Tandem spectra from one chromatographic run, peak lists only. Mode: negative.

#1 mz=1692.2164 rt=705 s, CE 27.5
{"ms2": [[168.044, 6], [224.070, 4], [231.212, 4], [283.232, 3], [283.265, 77], [284.268, 16], [285.259, 15], [286.264, 4], [305.213, 2], [305.249, 100], [306.253, 23], [329.213, 5], [329.249, 66], [330.253, 18], [490.329, 4], [492.306, 2], [508.339, 13], [509.344, 5], [771.582, 3], [796.586, 23], [797.585, 16], [820.588, 19], [821.589, 21], [927.681, 3], [959.704, 3], [1204.930, 3], [1400.472, 3], [1571.717, 3]]}

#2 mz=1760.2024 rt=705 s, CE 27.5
{"ms2": [[124.991, 37], [129.322, 36], [130.657, 37], [140.184, 38], [142.578, 34], [145.336, 37], [147.084, 36], [173.045, 39], [255.604, 49], [282.136, 50], [283.264, 50], [305.248, 100], [329.247, 80], [403.999, 55], [461.193, 60], [766.415, 75], [1178.826, 83], [1310.609, 77], [1633.380, 85]]}

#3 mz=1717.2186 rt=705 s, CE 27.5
{"ms2": [[123.770, 4], [126.715, 5], [131.655, 5], [192.705, 6], [213.883, 7], [243.778, 7], [283.264, 49], [285.258, 13], [289.117, 7], [322.623, 8], [329.248, 100], [330.253, 33], [412.771, 7], [508.341, 13], [660.915, 9], [676.783, 8], [729.899, 9], [768.087, 10], [820.588, 30], [821.591, 22], [1093.492, 11]]}

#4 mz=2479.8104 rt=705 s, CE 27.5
{"ms2": [[173.248, 5], [283.264, 54], [305.248, 100], [306.251, 10], [317.045, 5], [329.291, 6], [381.282, 6], [635.591, 7], [671.238, 6], [698.672, 7], [796.587, 51], [797.592, 14], [1271.269, 8]]}

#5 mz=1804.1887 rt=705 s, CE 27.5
{"ms2": [[129.617, 42], [151.865, 42], [157.395, 47], [203.212, 47], [336.279, 62], [358.615, 65], [1718.565, 100]]}

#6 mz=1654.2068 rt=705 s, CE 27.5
{"ms2": [[240.349, 79], [246.524, 83], [247.884, 80], [261.192, 74], [267.232, 88], [283.266, 87], [329.247, 85], [356.691, 88], [983.944, 94], [1038.030, 100]]}

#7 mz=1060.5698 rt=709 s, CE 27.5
{"ms2": [[91.972, 20], [91.978, 30], [112.987, 100], [142.974, 10], [540.705, 11], [546.966, 11], [1031.222, 11]]}

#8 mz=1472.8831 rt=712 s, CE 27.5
{"ms2": [[106.954, 54], [202.013, 49], [306.083, 100], [339.000, 61], [714.146, 66], [1365.590, 66], [1472.882, 73]]}

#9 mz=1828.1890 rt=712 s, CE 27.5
{"ms2": [[125.790, 36], [135.451, 39], [161.153, 43], [166.803, 44], [173.095, 43], [173.966, 47], [209.517, 52], [214.553, 47], [218.509, 52], [479.060, 57], [809.049, 77], [1675.439, 100], [1801.664, 74]]}

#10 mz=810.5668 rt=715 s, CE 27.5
{"ms2": [[78.885, 5], [81.092, 4], [86.940, 5], [91.974, 18], [97.129, 4], [259.241, 9], [279.234, 13], [303.233, 100], [337.125, 5], [338.361, 7], [478.365, 5], [553.681, 6]]}

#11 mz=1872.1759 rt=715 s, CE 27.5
{"ms2": [[136.625, 67], [137.877, 55], [149.456, 56], [167.633, 57], [193.004, 59], [279.113, 72], [355.016, 100], [517.253, 90]]}

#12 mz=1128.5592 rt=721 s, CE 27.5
{"ms2": [[91.972, 16], [112.987, 100], [180.974, 12], [422.986, 7], [512.873, 6], [594.987, 8]]}

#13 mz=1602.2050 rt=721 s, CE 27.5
{"ms2": [[128.761, 12], [157.438, 12], [170.568, 15], [181.451, 12], [255.234, 56], [283.266, 38], [305.249, 100], [449.864, 19], [480.223, 22], [510.280, 19], [722.841, 20], [727.046, 24], [730.570, 23], [796.595, 26], [835.052, 27], [1049.072, 24], [1153.748, 27]]}

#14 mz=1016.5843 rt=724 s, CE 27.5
{"ms2": [[73.003, 20], [79.092, 20], [91.973, 82], [91.979, 38], [112.987, 100], [125.047, 20], [668.376, 25]]}

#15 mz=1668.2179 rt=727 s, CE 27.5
{"ms2": [[158.798, 6], [168.302, 8], [171.357, 8], [216.997, 9], [227.418, 9], [283.264, 31], [293.731, 10], [305.249, 100], [600.187, 11], [677.738, 12], [796.591, 35], [1346.275, 13], [1359.205, 13], [1458.742, 15]]}

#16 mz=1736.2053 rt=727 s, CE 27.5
{"ms2": [[128.569, 44], [145.543, 53], [163.576, 52], [219.346, 68], [420.104, 84], [446.586, 95], [962.203, 93], [1094.138, 95], [1295.652, 100]]}

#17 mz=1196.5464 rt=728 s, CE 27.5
{"ms2": [[91.978, 34], [112.987, 100], [180.974, 21], [248.961, 19], [463.436, 15], [745.185, 15], [758.641, 14]]}

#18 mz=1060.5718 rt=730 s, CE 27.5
{"ms2": [[91.975, 21], [104.139, 4], [112.987, 100], [180.974, 8], [532.274, 5]]}

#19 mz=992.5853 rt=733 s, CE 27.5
{"ms2": [[91.972, 9], [91.978, 10], [112.987, 100], [534.262, 5], [543.142, 4], [555.326, 4], [697.762, 5], [917.304, 5]]}

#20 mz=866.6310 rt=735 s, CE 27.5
{"ms2": [[60.015, 7], [79.976, 6], [91.974, 31], [261.284, 8], [303.233, 100], [357.279, 9], [520.379, 20], [707.177, 10], [806.603, 9]]}

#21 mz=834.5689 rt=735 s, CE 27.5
{"ms2": [[91.976, 77], [180.801, 14], [285.260, 44], [329.249, 100], [522.323, 20], [814.898, 19]]}

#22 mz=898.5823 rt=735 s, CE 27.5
{"ms2": [[67.033, 16], [91.973, 65], [91.979, 40], [112.987, 100], [461.922, 23], [560.010, 22], [592.461, 27], [607.316, 22]]}

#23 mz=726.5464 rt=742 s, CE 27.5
{"ms2": [[52.981, 3], [61.988, 4], [91.972, 7], [91.978, 12], [273.126, 4], [281.249, 100], [301.165, 4], [462.300, 6]]}

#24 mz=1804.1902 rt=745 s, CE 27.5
{"ms2": [[134.662, 42], [164.447, 55], [169.794, 54], [183.990, 57], [214.166, 75], [343.137, 82], [357.956, 68], [376.595, 74], [1527.129, 100]]}

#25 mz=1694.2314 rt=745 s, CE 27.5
{"ms2": [[122.787, 12], [123.091, 9], [149.351, 9], [283.264, 54], [305.249, 100], [306.253, 24], [323.928, 13], [331.265, 43], [444.013, 15], [508.338, 17], [707.597, 19], [796.590, 23], [1049.450, 19], [1194.774, 19], [1283.667, 19]]}

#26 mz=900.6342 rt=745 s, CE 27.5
{"ms2": [[89.025, 100], [91.978, 10], [112.987, 7], [305.249, 19], [404.003, 9], [778.655, 7]]}

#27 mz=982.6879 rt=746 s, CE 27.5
{"ms2": [[79.966, 18], [91.975, 100], [93.083, 19], [106.895, 19], [130.060, 19], [168.907, 19], [211.027, 26], [281.250, 67], [303.234, 87], [471.499, 22], [650.652, 25]]}

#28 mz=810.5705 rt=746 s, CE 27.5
{"ms2": [[91.976, 78], [119.115, 16], [303.233, 100], [305.248, 78], [311.746, 16], [333.280, 53]]}

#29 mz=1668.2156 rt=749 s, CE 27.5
{"ms2": [[168.044, 2], [224.071, 2], [283.265, 33], [305.249, 100], [508.343, 10], [796.586, 31]]}

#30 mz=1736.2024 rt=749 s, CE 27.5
{"ms2": [[162.586, 12], [188.814, 13], [208.576, 14], [232.008, 15], [254.993, 16], [272.855, 18], [283.264, 29], [305.249, 100], [306.015, 18], [313.967, 15], [527.395, 18], [591.846, 20], [628.580, 22], [796.589, 47], [1372.513, 23]]}

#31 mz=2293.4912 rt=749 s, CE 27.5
{"ms2": [[158.046, 9], [161.046, 3], [164.550, 4], [164.662, 3], [179.057, 2], [182.206, 2], [190.044, 3], [218.069, 4], [262.093, 3], [265.150, 3], [295.984, 3], [306.084, 59], [311.443, 3], [463.115, 3], [646.620, 5], [835.941, 4], [891.183, 4], [970.725, 7], [995.557, 4], [1173.799, 23], [1174.802, 8], [1342.997, 5], [1480.891, 100], [1481.887, 54]]}

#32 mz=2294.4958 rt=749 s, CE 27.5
{"ms2": [[158.047, 11], [164.551, 3], [164.661, 4], [169.793, 3], [202.144, 3], [210.872, 2], [262.093, 4], [306.084, 70], [307.085, 6], [646.621, 6], [970.727, 6], [1173.787, 18], [1174.798, 14], [1175.801, 6], [1470.202, 6], [1480.889, 58], [1481.892, 100], [1482.898, 31], [1931.095, 5], [2213.276, 5]]}

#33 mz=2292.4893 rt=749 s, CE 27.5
{"ms2": [[158.046, 4], [163.267, 3], [164.550, 4], [164.986, 4], [180.891, 3], [182.817, 4], [186.801, 4], [202.682, 4], [213.970, 4], [306.083, 45], [366.569, 5], [423.563, 5], [601.890, 6], [740.525, 6], [790.632, 7], [946.628, 6], [1173.805, 17], [1284.986, 7], [1285.317, 6], [1480.889, 100], [1509.688, 8]]}

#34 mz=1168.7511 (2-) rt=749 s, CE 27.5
{"ms2": [[170.932, 13], [242.598, 18], [283.264, 23], [305.249, 100], [306.083, 28], [306.252, 20], [428.258, 20], [469.939, 25], [506.830, 40], [506.930, 21], [796.589, 67], [1480.899, 64], [1481.894, 58], [1666.063, 29], [2134.382, 31]]}

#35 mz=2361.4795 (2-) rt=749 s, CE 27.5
{"ms2": [[362.522, 6], [416.141, 6], [711.147, 8], [982.177, 9], [1018.000, 8], [1173.811, 12], [1480.893, 100], [1481.890, 59]]}

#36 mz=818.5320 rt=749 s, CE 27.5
{"ms2": [[91.975, 29], [119.948, 7], [241.289, 7], [259.242, 9], [281.251, 10], [303.233, 100], [463.666, 8], [500.277, 8]]}

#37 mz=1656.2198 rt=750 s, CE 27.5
{"ms2": [[132.063, 16], [135.014, 20], [173.086, 19], [181.367, 24], [248.069, 26], [276.252, 26], [279.233, 69], [283.266, 34], [305.249, 100], [306.251, 51], [334.422, 29], [497.308, 30], [565.405, 32], [596.137, 33], [598.463, 33], [749.964, 41], [784.594, 38], [1088.193, 33], [1107.636, 38]]}

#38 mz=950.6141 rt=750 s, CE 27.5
{"ms2": [[91.975, 100], [112.987, 82], [351.715, 28], [797.498, 25]]}

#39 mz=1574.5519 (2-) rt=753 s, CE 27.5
{"ms2": [[283.265, 31], [302.742, 6], [305.249, 100], [306.084, 31], [306.252, 15], [328.112, 8], [329.426, 6], [341.109, 7], [508.341, 15], [624.757, 7], [647.633, 9], [796.590, 54], [797.594, 16], [1173.800, 15], [1237.594, 10], [1269.647, 11], [1480.889, 93], [1481.880, 56], [2159.760, 10]]}

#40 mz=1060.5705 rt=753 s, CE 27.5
{"ms2": [[91.976, 73], [112.987, 100], [129.145, 5], [152.046, 6], [166.088, 5], [180.975, 10], [293.995, 5], [361.907, 5], [454.726, 6], [508.688, 7], [508.788, 5]]}

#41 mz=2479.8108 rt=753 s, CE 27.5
{"ms2": [[266.353, 9], [283.265, 35], [305.249, 100], [465.826, 12], [484.504, 10], [768.183, 12], [796.587, 46], [888.137, 18], [1152.744, 15], [1270.942, 13]]}

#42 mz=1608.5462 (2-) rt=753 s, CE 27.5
{"ms2": [[248.711, 11], [306.084, 36], [307.122, 13], [316.635, 16], [1051.808, 19], [1396.364, 19], [1480.878, 100], [1481.890, 67], [2145.437, 22], [2336.287, 21]]}

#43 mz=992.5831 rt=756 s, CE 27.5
{"ms2": [[91.975, 12], [112.987, 100], [199.830, 3], [305.247, 3]]}

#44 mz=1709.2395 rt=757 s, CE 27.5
{"ms2": [[120.260, 19], [124.473, 22], [144.838, 19], [147.220, 23], [151.061, 21], [197.126, 28], [207.663, 24], [232.259, 27], [272.480, 27], [769.628, 100], [1263.179, 39], [1486.520, 40], [1588.107, 44]]}

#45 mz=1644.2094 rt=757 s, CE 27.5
{"ms2": [[189.812, 15], [224.069, 15], [251.094, 16], [255.233, 26], [283.264, 45], [305.249, 100], [309.281, 39], [769.618, 28], [770.627, 53], [771.627, 40], [772.601, 24]]}

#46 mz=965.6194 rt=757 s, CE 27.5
{"ms2": [[91.972, 13], [91.978, 29], [112.987, 100], [409.891, 7], [482.216, 8], [589.427, 8], [886.453, 10]]}

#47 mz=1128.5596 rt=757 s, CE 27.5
{"ms2": [[91.977, 37], [112.987, 100], [180.975, 13], [247.284, 14], [372.277, 15], [435.496, 15], [472.029, 14], [497.429, 14], [785.492, 13], [988.169, 14]]}

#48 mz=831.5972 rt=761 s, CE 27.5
{"ms2": [[78.959, 18], [91.974, 14], [91.979, 7], [129.971, 4], [164.867, 3], [168.044, 44], [169.048, 10], [194.134, 3], [279.233, 35], [280.236, 22], [283.264, 10], [284.268, 6], [353.387, 4], [407.968, 3], [443.003, 3], [770.624, 9], [771.631, 100]]}

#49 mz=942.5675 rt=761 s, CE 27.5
{"ms2": [[78.899, 11], [84.967, 10], [91.972, 17], [91.978, 32], [112.987, 100], [131.101, 9], [798.705, 13], [889.614, 11]]}

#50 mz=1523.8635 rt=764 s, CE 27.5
{"ms2": [[105.004, 25], [142.646, 27], [157.895, 28], [158.048, 32], [198.368, 25], [306.083, 94], [724.408, 32], [743.612, 39], [744.612, 32], [902.954, 32], [1148.798, 48], [1454.827, 44], [1455.865, 100]]}

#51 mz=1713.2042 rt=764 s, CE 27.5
{"ms2": [[121.993, 37], [165.158, 44], [191.977, 41], [211.113, 52], [261.627, 51], [347.589, 53], [1511.416, 100]]}

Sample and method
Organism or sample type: Mus musculus
Instrument: Thermo Q Exactive Orbitrap
Material: blood plasma
Treatment: dimethyl fumarate
Medium: linoleic acid-enriched diet
Sample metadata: sample source: Plasma; diet: LA; chromatography: Reversed phase; Thermo Acclaim C30 (150 x 2.1mm,3um)
Data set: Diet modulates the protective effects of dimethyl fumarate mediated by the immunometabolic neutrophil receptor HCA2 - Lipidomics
